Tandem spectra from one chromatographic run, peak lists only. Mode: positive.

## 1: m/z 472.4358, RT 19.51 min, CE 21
| m/z | rel. int. |
| --- | --- |
| 102.1277 | 100 |
| 147.1760 | 43 |
| 255.9116 | 38 |
| 288.8035 | 37 |
| 374.3827 | 36 |

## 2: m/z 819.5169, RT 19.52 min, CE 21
| m/z | rel. int. |
| --- | --- |
| 156.1747 | 100 |
| 158.0376 | 48 |
| 212.9103 | 50 |
| 311.2456 | 57 |
| 493.8442 | 55 |

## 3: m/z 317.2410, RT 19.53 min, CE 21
| m/z | rel. int. |
| --- | --- |
| 80.0960 | 7 |
| 97.0304 | 8 |
| 98.8519 | 8 |
| 102.1277 | 100 |
| 108.1331 | 8 |
| 294.3649 | 9 |

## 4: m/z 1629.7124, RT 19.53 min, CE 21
| m/z | rel. int. |
| --- | --- |
| 151.8787 | 92 |
| 175.6885 | 71 |
| 183.2616 | 85 |
| 233.8489 | 78 |
| 365.6371 | 92 |
| 430.9219 | 79 |
| 498.2983 | 87 |
| 616.2772 | 89 |
| 1445.3403 | 100 |

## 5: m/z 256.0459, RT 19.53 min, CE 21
| m/z | rel. int. |
| --- | --- |
| 125.1073 | 8 |
| 194.0093 | 65 |
| 256.0462 | 100 |

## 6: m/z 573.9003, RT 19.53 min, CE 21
| m/z | rel. int. |
| --- | --- |
| 94.1097 | 84 |
| 230.1567 | 100 |
| 248.8684 | 88 |
| 306.2634 | 83 |
| 526.8631 | 99 |
| 529.8811 | 97 |

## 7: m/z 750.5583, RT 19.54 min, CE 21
| m/z | rel. int. |
| --- | --- |
| 88.1121 | 100 |
| 750.5585 | 55 |

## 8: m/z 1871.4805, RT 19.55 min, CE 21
| m/z | rel. int. |
| --- | --- |
| 150.6108 | 78 |
| 172.6877 | 89 |
| 210.0566 | 94 |
| 294.7751 | 80 |
| 372.7224 | 87 |
| 392.4188 | 88 |
| 417.8412 | 88 |
| 506.3260 | 78 |
| 624.9711 | 80 |
| 658.9877 | 86 |
| 844.0706 | 88 |
| 1586.7454 | 90 |
| 1629.3275 | 93 |
| 1637.1410 | 100 |
| 1764.9731 | 93 |

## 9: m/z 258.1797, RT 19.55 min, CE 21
| m/z | rel. int. |
| --- | --- |
| 121.1397 | 3 |
| 150.1925 | 3 |
| 161.1580 | 3 |
| 196.0042 | 8 |
| 258.1788 | 100 |

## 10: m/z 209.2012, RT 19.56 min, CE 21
| m/z | rel. int. |
| --- | --- |
| 149.0232 | 3 |
| 167.0341 | 1 |
| 209.2010 | 100 |

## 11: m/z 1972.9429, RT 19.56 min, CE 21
| m/z | rel. int. |
| --- | --- |
| 150.4049 | 82 |
| 176.2194 | 100 |
| 267.9973 | 85 |
| 647.5263 | 91 |

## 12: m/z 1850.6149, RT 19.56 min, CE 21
| m/z | rel. int. |
| --- | --- |
| 190.1322 | 89 |
| 260.9034 | 100 |
| 277.8291 | 84 |
| 294.5202 | 91 |
| 404.7670 | 89 |
| 425.0927 | 89 |
| 1092.7441 | 88 |
| 1280.5778 | 100 |

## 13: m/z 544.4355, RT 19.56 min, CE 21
| m/z | rel. int. |
| --- | --- |
| 128.1483 | 62 |
| 227.0831 | 100 |
| 249.9706 | 74 |

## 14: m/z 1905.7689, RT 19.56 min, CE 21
| m/z | rel. int. |
| --- | --- |
| 165.5269 | 86 |
| 245.2937 | 70 |
| 301.2889 | 68 |
| 359.5934 | 75 |
| 384.1657 | 74 |
| 1234.7849 | 100 |

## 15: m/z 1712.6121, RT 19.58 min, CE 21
| m/z | rel. int. |
| --- | --- |
| 173.9182 | 85 |
| 200.6036 | 73 |
| 217.1506 | 80 |
| 256.4135 | 76 |
| 388.6017 | 80 |
| 395.1714 | 90 |
| 503.2058 | 100 |
| 771.4474 | 80 |
| 1310.6731 | 87 |

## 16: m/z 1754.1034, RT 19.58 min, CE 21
| m/z | rel. int. |
| --- | --- |
| 154.9619 | 82 |
| 165.1297 | 90 |
| 206.8845 | 91 |
| 215.4198 | 85 |
| 225.5670 | 81 |
| 406.5526 | 81 |
| 523.2056 | 100 |
| 1336.9252 | 91 |

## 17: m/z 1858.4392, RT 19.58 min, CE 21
| m/z | rel. int. |
| --- | --- |
| 207.9135 | 82 |
| 208.3109 | 88 |
| 237.3507 | 82 |
| 299.4777 | 94 |
| 332.9661 | 90 |
| 627.4229 | 100 |

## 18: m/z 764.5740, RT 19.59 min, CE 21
| m/z | rel. int. |
| --- | --- |
| 102.1276 | 100 |
| 764.5737 | 35 |

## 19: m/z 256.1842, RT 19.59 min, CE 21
| m/z | rel. int. |
| --- | --- |
| 125.1076 | 1 |
| 194.0094 | 4 |
| 256.1841 | 100 |

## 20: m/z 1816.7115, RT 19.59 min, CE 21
| m/z | rel. int. |
| --- | --- |
| 203.4008 | 100 |
| 241.3227 | 81 |
| 296.3122 | 85 |
| 363.0821 | 74 |
| 448.2489 | 81 |
| 568.6407 | 89 |
| 743.9444 | 97 |
| 826.6193 | 84 |

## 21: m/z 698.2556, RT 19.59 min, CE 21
| m/z | rel. int. |
| --- | --- |
| 88.1120 | 27 |
| 95.9812 | 19 |
| 97.9326 | 19 |
| 102.1277 | 43 |
| 139.8459 | 23 |
| 149.0446 | 24 |
| 198.0529 | 24 |
| 221.0841 | 27 |
| 239.0944 | 47 |
| 295.1029 | 26 |
| 299.0611 | 21 |
| 369.1195 | 32 |
| 386.6909 | 20 |
| 638.6556 | 21 |
| 681.2311 | 22 |
| 698.2566 | 100 |

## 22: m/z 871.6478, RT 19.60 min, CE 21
| m/z | rel. int. |
| --- | --- |
| 175.0997 | 9 |
| 209.2010 | 100 |
| 354.6822 | 9 |
| 519.8886 | 9 |
| 534.1066 | 10 |
| 730.0569 | 9 |

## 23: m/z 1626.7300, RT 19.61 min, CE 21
| m/z | rel. int. |
| --- | --- |
| 181.0263 | 75 |
| 366.5969 | 89 |
| 373.6150 | 84 |
| 382.0934 | 93 |
| 842.3657 | 85 |
| 871.1146 | 81 |
| 907.5718 | 89 |
| 1013.4294 | 84 |
| 1240.2578 | 94 |
| 1425.7007 | 100 |

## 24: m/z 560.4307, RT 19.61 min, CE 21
| m/z | rel. int. |
| --- | --- |
| 78.0540 | 38 |
| 111.0053 | 33 |
| 122.0986 | 36 |
| 142.9066 | 36 |
| 158.9639 | 39 |
| 170.1539 | 100 |
| 181.2251 | 35 |
| 524.2798 | 32 |

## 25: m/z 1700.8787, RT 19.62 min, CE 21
| m/z | rel. int. |
| --- | --- |
| 219.2747 | 61 |
| 265.8298 | 100 |
| 315.5442 | 79 |
| 330.1707 | 73 |
| 681.3624 | 84 |
| 681.8651 | 79 |
| 950.4489 | 79 |
| 1091.6160 | 71 |
| 1219.8513 | 80 |

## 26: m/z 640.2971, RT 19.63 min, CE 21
| m/z | rel. int. |
| --- | --- |
| 99.0941 | 13 |
| 102.1278 | 100 |
| 133.1718 | 14 |
| 141.1417 | 14 |
| 538.5352 | 18 |
| 563.4072 | 15 |

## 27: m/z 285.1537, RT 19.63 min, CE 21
| m/z | rel. int. |
| --- | --- |
| 116.9661 | 26 |
| 147.0224 | 8 |
| 159.0132 | 46 |
| 201.0599 | 51 |
| 241.0914 | 21 |
| 243.1069 | 57 |
| 285.1537 | 100 |

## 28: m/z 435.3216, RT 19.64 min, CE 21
| m/z | rel. int. |
| --- | --- |
| 50.9581 | 33 |
| 354.7398 | 40 |
| 369.8152 | 34 |
| 420.3385 | 32 |
| 435.3261 | 100 |

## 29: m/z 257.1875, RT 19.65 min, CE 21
| m/z | rel. int. |
| --- | --- |
| 73.0888 | 1 |
| 195.0125 | 2 |
| 196.9183 | 1 |
| 202.0898 | 2 |
| 257.1874 | 100 |

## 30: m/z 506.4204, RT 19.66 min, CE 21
| m/z | rel. int. |
| --- | --- |
| 79.8978 | 100 |
| 166.0683 | 87 |
| 336.2043 | 89 |
| 382.1608 | 94 |

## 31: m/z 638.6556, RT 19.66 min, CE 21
| m/z | rel. int. |
| --- | --- |
| 102.1277 | 100 |
| 103.1312 | 16 |
| 240.0590 | 15 |
| 266.8653 | 13 |
| 294.9607 | 13 |
| 395.4433 | 14 |
| 413.7524 | 13 |
| 538.5370 | 22 |
| 610.0659 | 14 |

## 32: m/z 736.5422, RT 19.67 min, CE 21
| m/z | rel. int. |
| --- | --- |
| 158.9641 | 3 |
| 188.8265 | 3 |
| 209.7743 | 3 |
| 376.9774 | 3 |
| 378.7841 | 3 |
| 551.3277 | 7 |
| 562.6050 | 3 |
| 607.3869 | 12 |
| 642.8729 | 3 |
| 663.4553 | 15 |
| 736.5422 | 100 |

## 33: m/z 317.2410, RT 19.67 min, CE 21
| m/z | rel. int. |
| --- | --- |
| 64.9776 | 9 |
| 84.9633 | 8 |
| 102.1276 | 100 |
| 176.0850 | 8 |
| 176.2038 | 9 |
| 261.9619 | 8 |

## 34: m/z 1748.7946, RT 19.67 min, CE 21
| m/z | rel. int. |
| --- | --- |
| 184.8601 | 73 |
| 188.6255 | 71 |
| 259.6427 | 74 |
| 528.4133 | 73 |
| 531.7372 | 77 |
| 624.9835 | 78 |
| 640.9691 | 87 |
| 1149.6255 | 86 |
| 1346.2618 | 100 |

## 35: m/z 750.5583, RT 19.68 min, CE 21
| m/z | rel. int. |
| --- | --- |
| 88.1120 | 100 |
| 750.5583 | 58 |

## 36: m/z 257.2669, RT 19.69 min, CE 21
| m/z | rel. int. |
| --- | --- |
| 105.9205 | 1 |
| 126.1108 | 1 |
| 175.9012 | 1 |
| 195.0126 | 3 |
| 196.0048 | 2 |
| 257.2668 | 100 |

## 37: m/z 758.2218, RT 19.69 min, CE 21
| m/z | rel. int. |
| --- | --- |
| 149.0449 | 33 |
| 167.0552 | 30 |
| 221.0849 | 59 |
| 281.0511 | 61 |
| 282.0522 | 26 |
| 299.0617 | 100 |
| 300.0641 | 65 |
| 355.0690 | 44 |
| 358.0317 | 30 |
| 359.0288 | 54 |
| 360.0288 | 48 |
| 415.0359 | 35 |
| 416.0346 | 29 |
| 429.0872 | 37 |
| 430.0889 | 55 |
| 504.1086 | 54 |

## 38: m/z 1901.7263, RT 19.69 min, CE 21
| m/z | rel. int. |
| --- | --- |
| 173.0687 | 48 |
| 222.1026 | 53 |
| 301.5632 | 49 |
| 339.0470 | 47 |
| 397.0037 | 47 |
| 959.9246 | 52 |
| 1040.6702 | 100 |

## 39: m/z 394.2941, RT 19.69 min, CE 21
| m/z | rel. int. |
| --- | --- |
| 149.0233 | 36 |
| 150.0272 | 46 |
| 151.0289 | 40 |
| 175.0224 | 39 |
| 209.1172 | 100 |
| 249.8307 | 35 |
| 325.9718 | 43 |
| 371.8010 | 39 |

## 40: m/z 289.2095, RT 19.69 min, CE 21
| m/z | rel. int. |
| --- | --- |
| 66.9094 | 11 |
| 88.1121 | 100 |
| 115.9227 | 11 |
| 229.0001 | 11 |

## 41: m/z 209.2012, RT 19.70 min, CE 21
| m/z | rel. int. |
| --- | --- |
| 149.0233 | 4 |
| 209.2010 | 100 |

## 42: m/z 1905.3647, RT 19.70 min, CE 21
| m/z | rel. int. |
| --- | --- |
| 182.2047 | 82 |
| 200.0584 | 82 |
| 318.4887 | 100 |
| 373.7668 | 91 |
| 536.4077 | 81 |
| 623.5458 | 95 |
| 756.4779 | 95 |
| 799.2960 | 98 |
| 908.0975 | 99 |
| 1217.4591 | 93 |
| 1386.3651 | 97 |

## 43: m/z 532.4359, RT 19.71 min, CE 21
| m/z | rel. int. |
| --- | --- |
| 97.1345 | 25 |
| 129.0999 | 28 |
| 139.9108 | 27 |
| 142.1227 | 100 |
| 307.8074 | 29 |
| 307.9617 | 34 |
| 341.7242 | 30 |
| 370.1494 | 29 |

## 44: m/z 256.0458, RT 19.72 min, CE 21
| m/z | rel. int. |
| --- | --- |
| 125.1075 | 8 |
| 157.0793 | 8 |
| 194.0094 | 67 |
| 256.0462 | 100 |

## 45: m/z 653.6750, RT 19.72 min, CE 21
| m/z | rel. int. |
| --- | --- |
| 78.9735 | 20 |
| 88.1120 | 100 |
| 90.9867 | 16 |
| 202.0665 | 34 |
| 298.8728 | 16 |
| 653.6740 | 46 |

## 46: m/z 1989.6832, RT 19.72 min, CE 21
| m/z | rel. int. |
| --- | --- |
| 169.2828 | 54 |
| 174.0820 | 48 |
| 202.0886 | 100 |
| 248.9888 | 48 |
| 598.1218 | 59 |
| 773.8698 | 56 |
| 962.6474 | 61 |
| 1136.7729 | 62 |
| 1248.5225 | 70 |
| 1655.9675 | 67 |
| 1809.9764 | 57 |

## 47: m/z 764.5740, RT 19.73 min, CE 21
| m/z | rel. int. |
| --- | --- |
| 102.1277 | 100 |
| 764.5742 | 36 |

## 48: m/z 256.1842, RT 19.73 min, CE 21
| m/z | rel. int. |
| --- | --- |
| 125.1073 | 1 |
| 194.0094 | 4 |
| 256.1841 | 100 |

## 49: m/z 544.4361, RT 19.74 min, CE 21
| m/z | rel. int. |
| --- | --- |
| 78.0539 | 66 |
| 87.9981 | 57 |
| 88.1122 | 77 |
| 90.0293 | 60 |
| 110.1494 | 59 |
| 130.9571 | 66 |
| 139.0508 | 71 |
| 157.9385 | 55 |
| 158.8132 | 62 |
| 158.9640 | 55 |
| 198.7989 | 67 |
| 227.0832 | 100 |
| 264.0280 | 60 |
| 345.7401 | 65 |
| 359.9629 | 67 |

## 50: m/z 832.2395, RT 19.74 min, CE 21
| m/z | rel. int. |
| --- | --- |
| 93.0501 | 7 |
| 141.0875 | 6 |
| 170.1553 | 7 |
| 170.1904 | 8 |
| 174.1789 | 6 |
| 178.8956 | 6 |
| 221.0843 | 17 |
| 239.0954 | 10 |
| 280.0981 | 7 |
| 281.0517 | 11 |
| 285.0103 | 11 |
| 299.0616 | 16 |
| 355.0703 | 55 |
| 429.0886 | 9 |
| 445.3240 | 6 |
| 797.1038 | 7 |
| 806.6699 | 6 |
| 832.2388 | 100 |

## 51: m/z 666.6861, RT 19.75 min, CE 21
| m/z | rel. int. |
| --- | --- |
| 95.8725 | 5 |
| 102.1277 | 100 |
| 554.3377 | 7 |
| 565.5665 | 15 |
| 666.6858 | 22 |

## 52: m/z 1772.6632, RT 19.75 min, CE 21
| m/z | rel. int. |
| --- | --- |
| 152.7028 | 100 |
| 187.2890 | 85 |
| 349.8359 | 99 |
| 455.3225 | 92 |
| 1567.3448 | 95 |

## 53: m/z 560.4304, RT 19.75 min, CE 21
| m/z | rel. int. |
| --- | --- |
| 64.9773 | 73 |
| 170.1544 | 100 |
| 188.1615 | 53 |
| 205.8061 | 59 |
| 410.8838 | 59 |
| 487.1053 | 59 |

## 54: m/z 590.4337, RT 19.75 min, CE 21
| m/z | rel. int. |
| --- | --- |
| 102.1277 | 100 |
| 112.1067 | 12 |
| 159.1637 | 12 |
| 378.1344 | 14 |
| 546.3584 | 13 |
| 590.4332 | 40 |

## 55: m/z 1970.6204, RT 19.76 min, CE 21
| m/z | rel. int. |
| --- | --- |
| 156.0861 | 100 |
| 172.5641 | 72 |
| 215.8174 | 80 |
| 265.3454 | 82 |
| 728.8762 | 75 |
| 1023.4633 | 75 |
| 1144.9810 | 87 |

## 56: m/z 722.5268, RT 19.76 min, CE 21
| m/z | rel. int. |
| --- | --- |
| 175.2271 | 3 |
| 211.9849 | 2 |
| 238.1119 | 2 |
| 292.0752 | 2 |
| 468.4106 | 2 |
| 495.2653 | 10 |
| 551.3280 | 17 |
| 565.6397 | 2 |
| 592.5259 | 2 |
| 607.3916 | 25 |
| 663.4537 | 31 |
| 686.5153 | 2 |
| 722.5270 | 100 |

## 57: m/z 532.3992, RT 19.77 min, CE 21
| m/z | rel. int. |
| --- | --- |
| 142.1226 | 100 |
| 213.2389 | 19 |
| 256.2258 | 19 |
| 349.2180 | 22 |
| 403.7959 | 22 |
| 416.8232 | 19 |

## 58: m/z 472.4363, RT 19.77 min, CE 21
| m/z | rel. int. |
| --- | --- |
| 65.9415 | 31 |
| 75.9750 | 33 |
| 85.8758 | 35 |
| 102.1277 | 100 |
| 120.1452 | 33 |
| 131.1615 | 33 |
| 151.1292 | 35 |
| 193.9742 | 38 |
| 232.1876 | 32 |
| 251.1513 | 32 |
| 398.6619 | 40 |
| 457.3948 | 41 |

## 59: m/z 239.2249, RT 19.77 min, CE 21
| m/z | rel. int. |
| --- | --- |
| 102.1277 | 100 |
| 203.0390 | 6 |

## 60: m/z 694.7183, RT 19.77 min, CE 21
| m/z | rel. int. |
| --- | --- |
| 102.1276 | 100 |
| 154.9843 | 19 |
| 174.1042 | 16 |
| 216.8470 | 16 |
| 246.9464 | 16 |
| 261.2914 | 19 |
| 544.5092 | 15 |
| 574.2991 | 17 |
| 694.7238 | 23 |

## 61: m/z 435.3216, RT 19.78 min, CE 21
| m/z | rel. int. |
| --- | --- |
| 70.0248 | 34 |
| 79.8834 | 30 |
| 102.0529 | 29 |
| 194.2057 | 30 |
| 372.0817 | 35 |
| 435.3265 | 100 |

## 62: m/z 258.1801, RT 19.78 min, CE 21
| m/z | rel. int. |
| --- | --- |
| 58.8987 | 3 |
| 65.0353 | 4 |
| 69.0913 | 3 |
| 196.0055 | 8 |
| 258.1789 | 100 |

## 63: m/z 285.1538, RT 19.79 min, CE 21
| m/z | rel. int. |
| --- | --- |
| 75.0106 | 7 |
| 112.0712 | 8 |
| 116.9662 | 26 |
| 159.0132 | 50 |
| 199.0441 | 13 |
| 201.0598 | 46 |
| 230.0576 | 8 |
| 232.1768 | 7 |
| 241.0913 | 20 |
| 243.1072 | 60 |
| 285.1535 | 100 |

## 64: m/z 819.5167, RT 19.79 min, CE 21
| m/z | rel. int. |
| --- | --- |
| 156.1378 | 30 |
| 156.1749 | 100 |
| 210.0704 | 22 |
| 407.9687 | 26 |
| 429.4591 | 27 |
| 484.5813 | 25 |
| 644.8705 | 29 |
| 658.7954 | 28 |
| 758.3638 | 25 |

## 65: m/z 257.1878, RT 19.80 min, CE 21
| m/z | rel. int. |
| --- | --- |
| 112.0320 | 1 |
| 165.0486 | 1 |
| 195.0125 | 3 |
| 196.0052 | 2 |
| 257.1876 | 100 |

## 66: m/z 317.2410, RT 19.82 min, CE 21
| m/z | rel. int. |
| --- | --- |
| 102.1276 | 100 |
| 109.0139 | 9 |
| 141.1560 | 8 |
| 183.8290 | 10 |
| 188.7901 | 12 |
| 211.8968 | 11 |
| 218.9747 | 9 |

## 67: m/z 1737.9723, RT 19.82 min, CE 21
| m/z | rel. int. |
| --- | --- |
| 154.9965 | 69 |
| 155.9554 | 70 |
| 160.5627 | 67 |
| 338.6636 | 63 |
| 360.4997 | 68 |
| 380.6918 | 82 |
| 450.8347 | 100 |
| 476.5910 | 80 |
| 584.0541 | 73 |

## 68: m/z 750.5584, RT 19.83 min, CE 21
| m/z | rel. int. |
| --- | --- |
| 88.1120 | 100 |
| 750.5580 | 58 |

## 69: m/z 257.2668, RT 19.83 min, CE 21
| m/z | rel. int. |
| --- | --- |
| 53.9366 | 1 |
| 125.1072 | 1 |
| 190.1705 | 1 |
| 195.0130 | 3 |
| 196.0054 | 2 |
| 208.1883 | 1 |
| 257.2668 | 100 |

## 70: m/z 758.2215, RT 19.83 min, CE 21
| m/z | rel. int. |
| --- | --- |
| 87.0318 | 3 |
| 149.0446 | 6 |
| 149.9389 | 3 |
| 165.9848 | 3 |
| 221.0847 | 5 |
| 236.9074 | 3 |
| 239.0950 | 4 |
| 281.0516 | 12 |
| 289.9784 | 3 |
| 299.0621 | 25 |
| 341.0177 | 7 |
| 344.9767 | 4 |
| 355.0699 | 12 |
| 359.0289 | 16 |
| 415.0365 | 12 |
| 429.0890 | 13 |
| 503.1067 | 12 |
| 758.2215 | 100 |

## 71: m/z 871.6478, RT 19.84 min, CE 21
| m/z | rel. int. |
| --- | --- |
| 182.8574 | 8 |
| 209.2011 | 100 |
| 279.3111 | 9 |
| 408.1258 | 9 |
| 570.1202 | 10 |
| 707.0624 | 10 |

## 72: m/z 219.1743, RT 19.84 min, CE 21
| m/z | rel. int. |
| --- | --- |
| 57.9846 | 2 |
| 219.1742 | 100 |

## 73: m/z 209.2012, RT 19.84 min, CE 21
| m/z | rel. int. |
| --- | --- |
| 149.0234 | 4 |
| 209.2011 | 100 |

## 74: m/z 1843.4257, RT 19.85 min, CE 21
| m/z | rel. int. |
| --- | --- |
| 238.7469 | 93 |
| 304.1329 | 78 |
| 663.3294 | 80 |
| 857.2200 | 85 |
| 1309.7207 | 100 |

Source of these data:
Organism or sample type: Homo sapiens; human cytomegalovirus
MS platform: Thermo Orbitrap Exploris 240
Study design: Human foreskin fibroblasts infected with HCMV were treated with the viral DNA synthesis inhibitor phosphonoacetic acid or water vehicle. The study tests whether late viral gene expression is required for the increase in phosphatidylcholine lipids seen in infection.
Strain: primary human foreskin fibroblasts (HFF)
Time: 72 hours post infection
Dose: 100 ug/mL
Material: cultured primary fibroblast cells
Method: positive mode, reversed phase C18
Treatment: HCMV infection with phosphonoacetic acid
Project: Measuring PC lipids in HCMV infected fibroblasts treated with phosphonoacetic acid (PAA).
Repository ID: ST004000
